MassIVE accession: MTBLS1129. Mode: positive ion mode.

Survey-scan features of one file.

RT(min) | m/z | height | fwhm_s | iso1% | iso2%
2.53 | 388.683 | 6.0e3 | 2 | - | -
2.53 | 417.244 | 4.0e3 | 2 | - | -
2.53 | 803.313 | 3.8e3 | 2 | 62 | -
2.54 | 195.088 | 1.0e4 | 2 | - | -
2.54 | 295.128 | 5.6e3 | 2 | - | -
2.54 | 594.804 | 2.1e4 | 2 | 63 | -
2.54 | 397.537 | 1.7e4 | 3 | - | -
2.54 | 263.138 | 1.3e4 | 3 | 13 | -
2.54 | 409.522 | 1.2e4 | 2 | 64 | -
2.54 | 521.267 | 6.6e3 | 2 | - | -
2.54 | 307.393 | 6.2e3 | 2 | - | -
2.54 | 613.779 | 5.0e3 | 2 | 66 | -
2.54 | 588.776 | 5.0e3 | 2 | - | -
2.54 | 307.648 | 4.2e3 | 2 | - | -
2.54 | 588.524 | 3.7e3 | 3 | 92 | -
2.55 | 560.254 | 8.2e3 | 3 | 89 | -
2.55 | 820.899 | 6.7e3 | 2 | 94 | -
2.55 | 130.158 | 6.2e3 | 3 | - | -
2.55 | 415.880 | 4.6e3 | 2 | 73 | -
2.55 | 460.924 | 3.6e3 | 2 | - | -
2.56 | 344.227 | 2.2e4 | 2 | 15 | -
2.56 | 365.157 | 5.2e3 | 2 | - | -
2.56 | 667.323 | 4.1e3 | 2 | - | -
2.56 | 667.577 | 3.4e3 | 2 | - | -
2.56 | 481.224 | 7.1e3 | 2 | 45 | -
2.56 | 218.974 | 4.9e3 | 18 | - | -
2.56 | 374.205 | 3.0e3 | 3 | - | -
2.57 | 519.249 | 1.9e4 | 2 | 56 | -
2.57 | 538.225 | 3.5e3 | 2 | - | -
2.57 | 359.487 | 3.5e3 | 2 | - | -
2.57 | 378.159 | 1.9e4 | 2 | 51 | -
2.57 | 381.674 | 4.8e3 | 2 | - | -
2.57 | 390.808 | 3.7e3 | 2 | 62 | -
2.57 | 154.004 | 3.4e3 | 104 | - | -
2.57 | 558.749 | 3.3e3 | 2 | - | -
2.58 | 566.731 | 6.6e3 | 2 | - | -
2.58 | 491.751 | 1.0e4 | 2 | 15 | -
2.58 | 147.035 | 3.8e3 | 17 | - | -
2.58 | 526.047 | 3.1e3 | 2 | 69 | -
2.58 | 526.298 | 3.0e3 | 2 | - | -
2.59 | 583.280 | 1.5e4 | 2 | 59 | -
2.59 | 401.836 | 5.3e3 | 2 | 69 | -
2.60 | 456.238 | 9.0e3 | 2 | - | -
2.60 | 792.408 | 8.5e3 | 2 | - | -
2.60 | 834.414 | 2.2e4 | 2 | - | -
2.60 | 828.762 | 2.2e4 | 2 | - | -
2.60 | 993.499 | 2.2e4 | 2 | 11 | -
2.60 | 679.067 | 1.9e4 | 3 | - | -
2.60 | 770.738 | 1.7e4 | 2 | - | -
2.60 | 792.075 | 1.5e4 | 2 | - | -
2.60 | 993.902 | 1.5e4 | 2 | - | -
2.60 | 834.746 | 1.4e4 | 2 | - | -
2.60 | 660.920 | 1.4e4 | 2 | - | -
2.60 | 660.630 | 1.3e4 | 2 | - | -
2.60 | 771.067 | 1.2e4 | 2 | - | -
2.60 | 770.566 | 1.2e4 | 2 | 114 | -
2.60 | 791.909 | 1.1e4 | 2 | 114 | -
2.60 | 715.214 | 1.1e4 | 2 | - | -
2.60 | 661.060 | 1.0e4 | 3 | - | -
2.60 | 621.827 | 9.9e3 | 3 | - | -
2.60 | 456.233 | 9.3e3 | 2 | 46 | -
2.60 | 994.104 | 8.6e3 | 2 | - | -
2.60 | 594.315 | 7.7e3 | 3 | - | -
2.60 | 578.302 | 7.5e3 | 2 | - | -
2.60 | 578.430 | 7.3e3 | 2 | - | -
2.60 | 578.557 | 6.8e3 | 2 | - | -
2.60 | 660.491 | 6.3e3 | 3 | - | -
2.60 | 594.437 | 6.2e3 | 2 | - | -
2.60 | 671.209 | 5.9e3 | 2 | - | -
2.60 | 993.100 | 5.7e3 | 2 | - | -
2.60 | 782.575 | 5.6e3 | 3 | 73 | -
2.60 | 594.563 | 5.3e3 | 3 | - | -
2.60 | 834.084 | 5.2e3 | 3 | - | -
2.60 | 770.397 | 5.1e3 | 2 | 62 | -
2.60 | 791.738 | 4.9e3 | 2 | 65 | -
2.60 | 594.185 | 4.8e3 | 3 | - | -
2.60 | 924.876 | 4.5e3 | 2 | - | -
2.60 | 950.489 | 4.5e3 | 2 | - | -
2.60 | 679.641 | 4.4e3 | 2 | - | -
2.60 | 924.674 | 4.3e3 | 2 | - | -
2.60 | 695.220 | 4.3e3 | 3 | - | -
2.60 | 715.936 | 4.3e3 | 2 | - | -
2.60 | 831.747 | 4.2e3 | 2 | 113 | -
2.60 | 661.342 | 4.2e3 | 3 | - | -
2.60 | 619.202 | 3.8e3 | 3 | - | -
2.60 | 924.476 | 3.7e3 | 2 | - | -
2.60 | 587.065 | 3.4e3 | 3 | - | -
2.60 | 587.185 | 3.3e3 | 2 | - | -
2.60 | 594.695 | 3.1e3 | 2 | - | -
2.60 | 832.253 | 3.1e3 | 2 | - | -
2.61 | 993.704 | 2.0e4 | 2 | - | -
2.61 | 679.217 | 1.7e4 | 3 | - | -
2.61 | 660.774 | 1.6e4 | 2 | - | -
2.61 | 715.358 | 1.5e4 | 2 | - | -
2.61 | 834.245 | 1.4e4 | 2 | 140 | -
2.61 | 678.928 | 1.4e4 | 2 | - | -
2.61 | 993.301 | 1.3e4 | 2 | 40 | -
2.61 | 715.499 | 1.3e4 | 3 | - | -
2.61 | 679.355 | 1.2e4 | 2 | - | -
2.61 | 621.070 | 1.0e4 | 3 | 21 | -
2.61 | 715.641 | 1.0e4 | 3 | - | -
2.61 | 679.498 | 8.3e3 | 2 | - | -
2.61 | 670.923 | 7.9e3 | 3 | - | -
2.61 | 661.208 | 6.6e3 | 3 | - | -
2.61 | 671.063 | 6.6e3 | 2 | - | -
2.61 | 715.784 | 6.5e3 | 3 | - | -
2.61 | 621.948 | 6.1e3 | 2 | - | -
2.61 | 678.790 | 5.8e3 | 2 | - | -
2.61 | 694.929 | 5.6e3 | 3 | - | -
2.61 | 840.739 | 5.6e3 | 2 | - | -
2.61 | 835.079 | 5.4e3 | 2 | - | -
2.61 | 578.184 | 4.6e3 | 2 | 77 | -
2.61 | 831.913 | 4.6e3 | 2 | - | -
2.61 | 715.074 | 4.1e3 | 3 | 60 | -
2.61 | 840.569 | 3.9e3 | 2 | 121 | -
2.61 | 694.785 | 3.9e3 | 3 | - | -
2.61 | 841.070 | 3.8e3 | 2 | - | -
2.61 | 671.348 | 3.5e3 | 3 | - | -
2.61 | 998.094 | 3.3e3 | 2 | - | -
2.61 | 626.187 | 3.2e3 | 1 | - | -
2.61 | 950.693 | 3.2e3 | 1 | - | -
2.61 | 618.954 | 3.1e3 | 2 | - | -
2.61 | 798.401 | 3.1e3 | 2 | - | -
2.61 | 695.359 | 3.1e3 | 3 | - | -
2.61 | 749.396 | 3.1e3 | 2 | - | -
2.61 | 838.072 | 3.0e3 | 2 | - | -
2.61 | 207.151 | 1.8e4 | 3 | 14 | -
2.61 | 679.210 | 1.4e4 | 3 | - | -
2.61 | 448.188 | 1.2e4 | 2 | 77 | -
2.61 | 670.784 | 5.9e3 | 2 | - | -
2.61 | 671.779 | 4.3e3 | 2 | - | -
2.61 | 460.839 | 3.9e3 | 2 | - | -
2.61 | 782.403 | 3.7e3 | 3 | 174 | -
2.61 | 642.477 | 3.4e3 | 2 | - | -
2.61 | 171.099 | 3.2e3 | 7 | - | -
2.61 | 713.217 | 3.0e3 | 2 | - | -
2.61 | 642.342 | 2.9e3 | 2 | - | -
2.62 | 403.893 | 5.4e3 | 2 | 69 | -
2.62 | 282.903 | 3.0e3 | 14 | - | -
2.62 | 605.329 | 5.8e3 | 2 | - | -
2.62 | 520.709 | 4.5e3 | 2 | - | -
2.62 | 650.383 | 3.6e3 | 2 | - | -
2.62 | 520.912 | 3.1e3 | 3 | - | -
2.63 | 383.897 | 7.3e3 | 2 | 68 | -
2.63 | 520.307 | 5.1e3 | 2 | - | -
2.63 | 575.340 | 3.9e3 | 2 | 59 | -
2.63 | 608.310 | 3.8e3 | 3 | 53 | -
2.63 | 574.491 | 3.6e3 | 2 | - | -
2.63 | 650.632 | 3.4e3 | 3 | - | -
2.63 | 593.066 | 1.2e4 | 3 | - | -
2.63 | 592.938 | 1.0e4 | 2 | - | -
2.63 | 475.989 | 7.1e3 | 2 | 34 | -
2.63 | 476.240 | 5.9e3 | 2 | - | -
2.63 | 677.213 | 5.2e3 | 3 | - | -
2.63 | 502.217 | 4.4e3 | 2 | 66 | -
2.63 | 646.627 | 4.1e3 | 2 | - | -
2.63 | 948.089 | 3.8e3 | 2 | - | -
2.63 | 646.775 | 3.7e3 | 2 | - | -
2.63 | 948.290 | 3.3e3 | 3 | - | -
2.64 | 677.499 | 1.9e4 | 2 | - | -
2.64 | 677.641 | 1.8e4 | 2 | - | -
2.64 | 677.351 | 1.4e4 | 2 | - | -
2.64 | 790.242 | 1.3e4 | 2 | - | -
2.64 | 593.059 | 1.2e4 | 2 | - | -
2.64 | 790.082 | 1.1e4 | 2 | 81 | -
2.64 | 790.407 | 1.1e4 | 2 | - | -
2.64 | 592.814 | 8.9e3 | 2 | - | -
2.64 | 677.930 | 7.2e3 | 2 | - | -
2.64 | 593.188 | 7.2e3 | 2 | - | -
2.64 | 790.742 | 5.9e3 | 2 | - | -
2.64 | 733.846 | 4.9e3 | 2 | 73 | -
2.64 | 789.907 | 4.1e3 | 2 | 75 | -
2.64 | 678.064 | 3.9e3 | 3 | - | -
2.64 | 634.646 | 3.5e3 | 2 | - | -
2.64 | 947.888 | 3.0e3 | 2 | - | -
2.64 | 483.931 | 4.6e3 | 3 | - | -
2.64 | 363.206 | 4.2e3 | 2 | 45 | -
2.64 | 173.928 | 3.1e3 | 77 | - | -
2.65 | 190.090 | 5.8e3 | 2 | - | -
2.65 | 363.457 | 3.1e3 | 2 | - | -
2.65 | 298.040 | 5.2e3 | 54 | - | -
2.65 | 177.137 | 3.9e3 | 7 | - | -
2.66 | 371.228 | 1.8e4 | 2 | 18 | -
2.66 | 593.906 | 1.4e4 | 2 | - | -
2.66 | 594.306 | 6.2e3 | 3 | - | -
2.66 | 257.975 | 5.5e3 | 6 | - | -
2.66 | 362.241 | 5.1e3 | 3 | - | -
2.66 | 742.130 | 4.7e3 | 2 | 55 | -
2.66 | 571.098 | 3.3e3 | 2 | - | -
2.67 | 594.110 | 1.0e4 | 2 | - | -
2.67 | 593.707 | 7.5e3 | 3 | 19 | -
2.67 | 409.179 | 4.8e3 | 2 | - | -
2.67 | 742.389 | 4.2e3 | 2 | - | -
2.67 | 594.506 | 3.7e3 | 2 | - | -
2.67 | 571.301 | 3.4e3 | 2 | - | -
2.68 | 687.321 | 9.7e3 | 2 | 74 | -
2.68 | 494.009 | 4.1e3 | 2 | - | -
2.68 | 236.070 | 4.0e3 | 4 | - | -
2.68 | 471.197 | 3.2e3 | 2 | - | -
2.68 | 377.146 | 1.3e4 | 2 | 17 | -
